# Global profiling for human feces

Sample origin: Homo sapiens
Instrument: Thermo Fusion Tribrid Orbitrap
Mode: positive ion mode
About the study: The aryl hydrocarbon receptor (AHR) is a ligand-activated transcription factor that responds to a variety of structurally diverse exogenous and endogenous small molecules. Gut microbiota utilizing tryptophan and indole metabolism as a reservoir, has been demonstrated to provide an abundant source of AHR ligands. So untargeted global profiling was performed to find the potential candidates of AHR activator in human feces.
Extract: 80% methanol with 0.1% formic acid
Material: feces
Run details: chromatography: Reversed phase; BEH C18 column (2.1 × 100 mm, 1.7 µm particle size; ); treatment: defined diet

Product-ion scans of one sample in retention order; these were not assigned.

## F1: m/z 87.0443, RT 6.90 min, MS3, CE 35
# MZ	Relative (%)
65.1698	71
77.1996	62
78.9860	70
87.0448	100

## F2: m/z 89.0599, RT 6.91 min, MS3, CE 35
# MZ	Relative (%)
65.8328	100
68.8462	79
85.6578	75
86.3553	67

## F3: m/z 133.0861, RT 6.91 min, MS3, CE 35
# MZ	Relative (%)
66.1106	41
66.6405	38
67.6024	39
68.7423	39
69.7408	43
71.9921	38
72.2542	40
72.3880	46
74.4478	40
75.6613	42
77.5935	38
89.0605	100
90.6965	43
108.6208	38

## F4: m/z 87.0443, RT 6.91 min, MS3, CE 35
# MZ	Relative (%)
50.5800	84
51.2622	81
52.1496	86
54.5930	83
56.9643	84
58.8666	81
59.1794	100
59.2075	88
60.3884	82
60.6807	76
66.0270	79
66.7693	79
75.7527	82
81.4079	83

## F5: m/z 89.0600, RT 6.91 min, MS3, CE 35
# MZ	Relative (%)
62.9565	100
65.9143	83
74.6923	84
75.1039	72
80.6809	74
80.8809	83
81.3168	76
82.6507	79
84.7922	74
85.3055	90
85.9265	95

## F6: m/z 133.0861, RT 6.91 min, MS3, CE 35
# MZ	Relative (%)
89.0601	100
117.9584	21

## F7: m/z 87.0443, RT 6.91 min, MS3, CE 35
# MZ	Relative (%)
51.3881	97
87.0450	100

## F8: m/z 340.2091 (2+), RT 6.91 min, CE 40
# MZ	Relative (%)
55.0545	8
58.0416	12
71.0492	4
73.0287	65
73.0651	2
80.0547	7
83.0858	4
87.0443	11
89.0600	100
90.0635	3
102.0678	4
126.0915	6
133.0861	27
177.1126	4

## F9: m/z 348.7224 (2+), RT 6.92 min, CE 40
# MZ	Relative (%)
58.0416	11
71.0495	2
73.0287	51
73.0651	2
80.0547	7
87.0443	11
89.0600	100
90.0633	2
102.0677	6
124.0805	3
133.0861	30
177.1124	6
178.2821	3

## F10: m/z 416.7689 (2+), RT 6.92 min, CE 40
# MZ	Relative (%)
57.0338	7
59.0494	3
73.0287	6
87.0443	13
89.0600	100
90.0633	6
99.0444	3
101.0600	10
133.0861	38
134.0894	3
145.0862	6
177.1122	5

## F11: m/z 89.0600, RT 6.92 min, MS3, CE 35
# MZ	Relative (%)
57.7751	100
61.6733	82
62.2393	82
65.1947	76
65.4280	93
65.9327	77
69.3369	91
69.7829	84
70.5772	85
77.2464	83
77.4031	99
78.0665	88
86.0338	96
87.0914	79

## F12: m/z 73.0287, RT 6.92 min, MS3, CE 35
# MZ	Relative (%)
53.0108	35
56.2591	36
59.5315	34
61.9178	32
64.8490	29
65.7876	26
66.0476	32
68.2242	30
71.3513	30
73.0288	100

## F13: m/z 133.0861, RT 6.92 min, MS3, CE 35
# MZ	Relative (%)
96.4263	95
105.4352	100

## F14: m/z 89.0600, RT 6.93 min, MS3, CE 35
# MZ	Relative (%)
74.3845	100
77.3532	100

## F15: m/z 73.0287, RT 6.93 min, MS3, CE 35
# MZ	Relative (%)
50.7759	33
55.1463	33
61.7229	28
63.2305	28
63.5321	27
67.1750	23
68.1937	26
68.2598	28
69.5807	25
69.9912	29
71.3090	28
71.3574	27
73.0285	100

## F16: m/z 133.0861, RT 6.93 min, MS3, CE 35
# MZ	Relative (%)
71.1580	97
75.5913	100

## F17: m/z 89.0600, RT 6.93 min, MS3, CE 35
# MZ	Relative (%)
62.9006	96
67.1512	87
70.3014	100
72.5648	95
72.6497	85
85.7979	86

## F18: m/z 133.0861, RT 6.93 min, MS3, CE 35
# MZ	Relative (%)
59.2379	45
61.9257	46
63.5469	47
64.3255	40
64.8647	38
87.6628	44
89.0602	100
93.3722	38
96.5795	40
100.3460	37
102.2707	39
103.9509	42
123.0109	38
125.2096	41

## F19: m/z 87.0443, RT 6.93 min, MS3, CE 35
# MZ	Relative (%)
50.7894	100
50.9528	92
51.4569	100
52.1641	86
54.1337	95
59.9417	100
61.1232	97
61.5751	93
63.8312	91
64.2943	92
66.5065	92
68.9193	91
69.8639	90
78.2467	98

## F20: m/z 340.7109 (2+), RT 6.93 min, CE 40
# MZ	Relative (%)
55.0544	9
58.0417	9
71.0492	4
73.0286	69
80.0548	6
83.0858	4
87.0443	12
89.0599	100
90.0633	5
102.0678	4
126.0916	4
133.0860	25
178.2799	13
613.7820	2

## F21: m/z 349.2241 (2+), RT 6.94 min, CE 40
# MZ	Relative (%)
58.0415	8
71.0494	2
73.0286	47
80.0547	6
87.0443	12
89.0599	100
90.0633	5
102.0678	6
124.0808	3
133.0859	26
134.0891	3
177.1120	5
178.2697	3
178.2888	5

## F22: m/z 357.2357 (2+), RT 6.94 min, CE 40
# MZ	Relative (%)
58.0416	10
71.0495	2
73.0286	45
80.0547	8
87.0443	11
89.0599	100
90.0634	3
102.0678	6
124.0809	3
133.0861	36
146.0940	2
177.1120	8

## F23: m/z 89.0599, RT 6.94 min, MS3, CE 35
# MZ	Relative (%)
57.9089	76
66.0473	82
66.1181	95
67.1869	94
67.1958	92
69.2791	74
69.9413	86
72.5071	78
74.0541	91
74.2509	100
76.7961	84
80.0366	93
84.7078	83

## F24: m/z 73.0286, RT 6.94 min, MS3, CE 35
# MZ	Relative (%)
54.2581	59
73.0286	100

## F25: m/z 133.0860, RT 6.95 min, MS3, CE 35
# MZ	Relative (%)
69.9649	100
80.7301	87

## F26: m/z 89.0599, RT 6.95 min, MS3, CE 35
# MZ	Relative (%)
56.7697	85
58.3238	91
64.8201	77
65.3968	94
73.2131	83
73.5223	90
75.7645	77
77.4128	83
77.4502	85
78.2329	78
78.5627	80
79.5839	83
81.0716	100
85.5300	87

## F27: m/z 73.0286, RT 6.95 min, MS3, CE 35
# MZ	Relative (%)
60.9037	41
61.7093	34
64.3430	34
64.4561	40
64.5511	37
65.0540	39
67.1999	32
73.0285	100

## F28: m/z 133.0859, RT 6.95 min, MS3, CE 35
# MZ	Relative (%)
50.5816	89
53.1104	82
53.2870	98
57.4798	83
58.2987	85
60.5843	94
62.2277	89
69.6986	90
70.9100	88
74.1326	94
102.1150	84
113.9895	100
115.8415	92
124.2371	88

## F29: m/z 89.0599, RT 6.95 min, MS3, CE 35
# MZ	Relative (%)
59.3677	100
61.8702	75
68.6296	76
73.7538	69
75.4921	79
77.5376	81
83.1552	83
84.3565	86
85.7038	73
85.7550	69

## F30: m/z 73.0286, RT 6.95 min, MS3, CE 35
# MZ	Relative (%)
57.5793	33
61.7769	29
73.0290	100

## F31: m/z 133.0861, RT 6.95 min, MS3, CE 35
# MZ	Relative (%)
56.2016	94
58.3446	97
60.8982	90
75.1767	95
75.3631	97
77.6376	90
79.4304	97
83.3966	90
93.9613	100
95.2547	90
95.8545	91
108.9374	98
114.3900	92
123.8931	94

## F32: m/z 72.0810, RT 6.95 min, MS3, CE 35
# MZ	Relative (%)
50.7215	4
55.0546	14
56.0499	16
57.0575	18
70.0654	21
72.0811	100

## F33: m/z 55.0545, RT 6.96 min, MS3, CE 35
# MZ	Relative (%)
53.0565	100

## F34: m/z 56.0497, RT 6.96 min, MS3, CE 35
# MZ	Relative (%)
50.9181	29
51.3406	26
51.8726	21
56.0498	100

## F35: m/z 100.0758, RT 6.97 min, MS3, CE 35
# MZ	Relative (%)
55.0547	11
56.0496	46
67.3717	6
100.0761	100

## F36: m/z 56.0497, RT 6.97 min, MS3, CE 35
# MZ	Relative (%)
50.6286	21
51.6925	21
56.0498	100

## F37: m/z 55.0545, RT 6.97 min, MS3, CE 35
# MZ	Relative (%)
53.5062	100

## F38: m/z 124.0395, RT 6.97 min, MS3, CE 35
# MZ	Relative (%)
56.0440	4
71.9739	4
78.0335	21
80.0497	38
91.9854	5
95.9327	5
96.0451	13
109.5951	4
124.0394	100

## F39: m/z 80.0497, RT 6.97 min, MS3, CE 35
# MZ	Relative (%)
53.0388	15
80.0497	100

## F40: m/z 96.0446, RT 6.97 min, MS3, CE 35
# MZ	Relative (%)
68.0500	10
77.8143	5
78.0341	16
96.0447	100

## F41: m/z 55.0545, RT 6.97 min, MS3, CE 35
# MZ	Relative (%)
52.2146	96
53.3755	100

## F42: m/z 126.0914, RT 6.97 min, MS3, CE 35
# MZ	Relative (%)
55.0545	100
122.0942	6

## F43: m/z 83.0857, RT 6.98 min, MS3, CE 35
# MZ	Relative (%)
55.0545	100
68.0864	18

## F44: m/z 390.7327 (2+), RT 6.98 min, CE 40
# MZ	Relative (%)
55.0545	4
59.0495	4
69.0338	47
73.0287	11
83.0494	14
87.0443	45
89.0599	100
99.0443	26
111.0443	11
122.0652	4
125.0600	3
133.0861	30
155.0706	6
177.1122	3

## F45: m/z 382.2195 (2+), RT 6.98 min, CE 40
# MZ	Relative (%)
55.0545	5
59.0495	5
69.0338	54
73.0287	15
83.0494	17
87.0443	49
89.0600	100
95.0494	4
99.0443	32
111.0443	13
122.0651	5
125.0600	3
133.0861	29
155.0706	7

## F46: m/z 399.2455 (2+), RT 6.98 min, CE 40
# MZ	Relative (%)
57.0338	3
59.0494	3
69.0338	36
73.0287	10
83.0495	10
87.0443	37
89.0600	100
99.0443	20
101.0599	3
111.0443	8
122.0653	3
133.0861	32
155.0705	4
177.1125	4

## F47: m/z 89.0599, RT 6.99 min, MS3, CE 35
# MZ	Relative (%)
67.9891	100
72.9223	93
72.9313	80
74.3631	79
75.3632	93
77.4344	88
79.9426	83
80.6806	80
83.1471	83

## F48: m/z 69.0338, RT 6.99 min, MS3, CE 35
# MZ	Relative (%)
52.0356	9
52.4274	10
52.8579	10
54.2795	9
54.4497	10
56.9311	11
59.1121	9
62.1304	9
62.6535	9
62.7493	11
65.1445	11
66.8764	10
67.2315	9
69.0336	100

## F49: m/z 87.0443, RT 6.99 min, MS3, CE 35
# MZ	Relative (%)
50.9761	80
53.1349	77
53.9379	78
54.2737	81
54.4947	77
55.3152	87
55.4470	100
56.5200	79
59.5369	84
60.2030	85
69.2352	89
69.8680	80
78.0988	81
78.9085	89

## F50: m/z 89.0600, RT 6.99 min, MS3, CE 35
# MZ	Relative (%)
63.7500	88
65.4731	100
69.9110	94
71.1630	93
72.2991	92
72.5240	90
72.7481	84
74.8290	81
78.6510	91
82.2781	87

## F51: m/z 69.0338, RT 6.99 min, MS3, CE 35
# MZ	Relative (%)
51.6758	20
69.0336	100

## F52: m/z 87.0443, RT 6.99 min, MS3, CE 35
# MZ	Relative (%)
50.5361	77
51.2427	83
51.6794	78
52.3758	75
52.8508	100
52.9426	89
55.6083	82
55.6209	81
63.2330	90
65.8494	97
68.4528	85
71.9125	83
85.0990	85
87.0446	85

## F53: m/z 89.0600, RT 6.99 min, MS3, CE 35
# MZ	Relative (%)
64.1859	100
81.8121	90

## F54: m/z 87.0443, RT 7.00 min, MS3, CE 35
# MZ	Relative (%)
51.0120	73
64.9113	100

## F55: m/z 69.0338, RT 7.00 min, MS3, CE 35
# MZ	Relative (%)
55.4025	18
56.7287	19
69.0338	100

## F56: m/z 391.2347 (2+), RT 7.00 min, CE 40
# MZ	Relative (%)
55.0544	4
69.0337	51
73.0286	14
83.0494	14
87.0443	47
89.0599	100
90.0632	5
95.0495	4
99.0442	27
111.0442	11
133.0860	30
155.0705	6
177.1125	4
178.2798	4

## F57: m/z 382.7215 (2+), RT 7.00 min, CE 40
# MZ	Relative (%)
55.0545	5
59.0493	5
69.0337	54
73.0287	15
81.0337	4
83.0494	17
87.0443	47
89.0599	100
90.0633	6
99.0442	30
111.0442	11
129.0546	4
133.0861	26
155.0703	6

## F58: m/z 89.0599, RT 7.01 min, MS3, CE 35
# MZ	Relative (%)
57.8968	100
64.6812	89
74.7794	86
75.3822	83
75.6500	84
76.1803	97
76.8772	84
77.8280	89
79.0193	86
87.5136	92

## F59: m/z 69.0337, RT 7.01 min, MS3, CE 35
# MZ	Relative (%)
53.6456	17
54.7506	14
56.7654	17
56.7722	15
59.5174	16
62.1446	16
63.2532	18
65.0179	15
66.0139	15
69.0338	100

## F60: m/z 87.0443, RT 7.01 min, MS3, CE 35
# MZ	Relative (%)
50.3498	87
51.6861	98
52.9320	83
56.9421	82
59.3647	88
61.3935	86
65.3382	98
68.9893	91
72.4582	100
77.2508	93
80.3099	82
80.4292	84
84.6385	91
87.0445	89

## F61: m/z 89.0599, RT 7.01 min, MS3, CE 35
# MZ	Relative (%)
62.1343	97
63.0236	83
63.6692	100
66.6114	92
67.6430	87
71.0289	89
71.6702	86
74.2523	87
77.1008	82
78.3976	78
79.6908	75
80.5456	86
82.3636	74
84.7692	84

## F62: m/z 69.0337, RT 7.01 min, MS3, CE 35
# MZ	Relative (%)
69.0336	100

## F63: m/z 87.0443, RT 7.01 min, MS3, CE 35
# MZ	Relative (%)
72.4803	100

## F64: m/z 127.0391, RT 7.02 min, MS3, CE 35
# MZ	Relative (%)
53.0391	13
58.6880	5
109.0287	10
127.0390	100

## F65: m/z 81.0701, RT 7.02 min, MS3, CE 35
# MZ	Relative (%)
53.0391	87
59.5829	51
60.1310	38
67.7494	44
79.0546	100
81.0702	78

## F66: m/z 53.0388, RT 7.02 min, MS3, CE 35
# MZ	Relative (%)
51.0234	100

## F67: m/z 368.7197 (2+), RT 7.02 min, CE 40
# MZ	Relative (%)
55.0546	11
59.0495	5
69.0337	53
73.0287	8
81.0704	3
83.0494	47
87.0443	49
89.0599	100
99.0439	12
111.0443	24
133.0860	28
155.0707	4
177.1113	4
178.2757	11

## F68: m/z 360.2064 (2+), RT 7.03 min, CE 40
# MZ	Relative (%)
55.0544	16
59.0494	4
69.0337	70
73.0287	15
81.0702	4
83.0493	37
87.0442	59
89.0599	100
99.0442	12
111.0442	22
131.0706	5
133.0860	24
170.0598	6
178.2843	7

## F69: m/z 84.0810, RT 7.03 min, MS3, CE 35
# MZ	Relative (%)
55.0548	8
56.0497	42
67.0547	4
69.0574	3
82.0652	7
84.0810	100

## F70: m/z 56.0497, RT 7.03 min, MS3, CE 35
# MZ	Relative (%)
50.6969	81
50.7926	100
52.2559	94
52.3679	86

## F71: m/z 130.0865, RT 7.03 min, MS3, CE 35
# MZ	Relative (%)
54.8708	93
57.4865	100
83.5639	93

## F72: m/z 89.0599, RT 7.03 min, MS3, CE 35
# MZ	Relative (%)
52.7161	80
54.9693	95
57.1777	100
60.1863	86
66.3870	94
66.7219	85
67.7893	79
68.2356	94
70.8240	90
70.9326	77
75.7969	88
76.0989	77
85.5198	78
86.4760	90

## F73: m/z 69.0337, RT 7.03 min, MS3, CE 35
# MZ	Relative (%)
50.1698	69
51.6539	78
51.7379	70
52.6950	89
53.2903	79
54.4670	88
59.3294	85
59.6898	100
61.6919	73
64.4755	77
66.0244	78
66.0326	75
67.1801	79

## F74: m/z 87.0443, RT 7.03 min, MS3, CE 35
# MZ	Relative (%)
50.5770	88
50.8485	91
52.0022	94
52.0463	100
53.2725	90
55.0899	85
56.9496	92
58.3160	91
58.3693	84
64.3732	86
66.6452	83
67.6340	85
74.1735	84
77.1215	83

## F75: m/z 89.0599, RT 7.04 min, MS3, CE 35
# MZ	Relative (%)
58.1463	80
60.1931	87
66.4976	91
67.7819	78
68.5078	80
68.9584	88
69.4961	93
73.5603	88
73.7188	79
81.2445	100
81.6001	83
81.7460	78
82.0296	87
83.5917	83

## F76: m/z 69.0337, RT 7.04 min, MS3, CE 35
# MZ	Relative (%)
57.2699	100
64.2051	93
65.3873	93

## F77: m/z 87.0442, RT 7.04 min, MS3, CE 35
# MZ	Relative (%)
62.6986	74
74.6225	100

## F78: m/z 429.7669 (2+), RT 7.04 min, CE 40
# MZ	Relative (%)
57.0337	7
59.0493	3
73.0286	6
87.0442	14
89.0598	100
90.0632	2
99.0442	3
101.0598	10
133.0860	39
145.0859	7
177.1120	4

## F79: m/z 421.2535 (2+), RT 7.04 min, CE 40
# MZ	Relative (%)
57.0337	8
59.0494	3
73.0286	9
73.0650	2
87.0442	14
89.0598	100
99.0442	3
101.0598	10
133.0860	32
145.0859	5
177.1120	3

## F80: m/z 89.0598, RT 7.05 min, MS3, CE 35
# MZ	Relative (%)
70.4588	100
77.1942	81
77.7841	99

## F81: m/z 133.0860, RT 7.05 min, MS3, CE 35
# MZ	Relative (%)
85.7674	9
89.0599	100
99.7067	8
102.0699	8
103.9427	8
104.0268	8
104.2179	9
105.8399	9
110.4058	8
112.8633	9
119.5231	10
121.8194	9
124.3207	9
126.9655	8

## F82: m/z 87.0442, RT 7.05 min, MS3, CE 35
# MZ	Relative (%)
52.7741	55
52.9855	56
57.4506	53
57.9824	53
59.6172	58
62.0314	57
69.8341	53
72.6573	56
75.4564	55
77.7641	58
78.2079	53
78.4972	54
80.7414	56
87.0445	100

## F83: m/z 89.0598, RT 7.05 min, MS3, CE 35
# MZ	Relative (%)
72.0304	79
72.3425	74
76.1777	81
79.1769	100
83.9541	75
86.1887	74
89.0600	72

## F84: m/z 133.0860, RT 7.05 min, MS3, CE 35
# MZ	Relative (%)
75.3648	17
89.0600	100
90.0652	16
99.4098	18
109.0983	19

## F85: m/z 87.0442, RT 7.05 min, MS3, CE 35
# MZ	Relative (%)
72.6499	68
82.2548	73
87.0449	100

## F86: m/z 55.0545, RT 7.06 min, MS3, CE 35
# MZ	Relative (%)
50.9714	96
51.1782	100
53.4569	98

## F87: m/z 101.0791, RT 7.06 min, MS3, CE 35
# MZ	Relative (%)
54.1298	92
54.1578	84
55.7407	84
59.6124	80
60.1598	99
72.3613	86
78.4792	86
81.8062	82
82.2281	100
84.1125	99
84.2892	82
90.9555	82
98.3359	87
101.0799	89

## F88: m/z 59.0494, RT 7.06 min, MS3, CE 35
# MZ	Relative (%)
50.6271	87
50.6323	79
50.8631	87
51.2736	68
51.8429	75
53.5969	100
56.5986	75
56.6353	98

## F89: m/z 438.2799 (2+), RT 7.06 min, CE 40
# MZ	Relative (%)
57.0337	6
59.0493	3
73.0286	6
87.0442	13
89.0598	100
99.0442	3
101.0598	10
133.0860	38
145.0860	6
177.1121	4

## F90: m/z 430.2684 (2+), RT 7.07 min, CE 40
# MZ	Relative (%)
57.0337	7
59.0494	3
73.0286	7
87.0442	14
89.0598	100
90.0632	5
99.0441	3
101.0598	9
133.0860	32
134.0894	3
145.0860	6
177.1121	4

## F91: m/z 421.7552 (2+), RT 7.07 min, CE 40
# MZ	Relative (%)
57.0337	8
59.0493	3
73.0286	9
73.0649	2
83.0493	2
87.0442	14
89.0598	100
90.0632	5
99.0442	3
101.0598	10
133.0859	32
134.0893	3
145.0859	6
177.1120	3
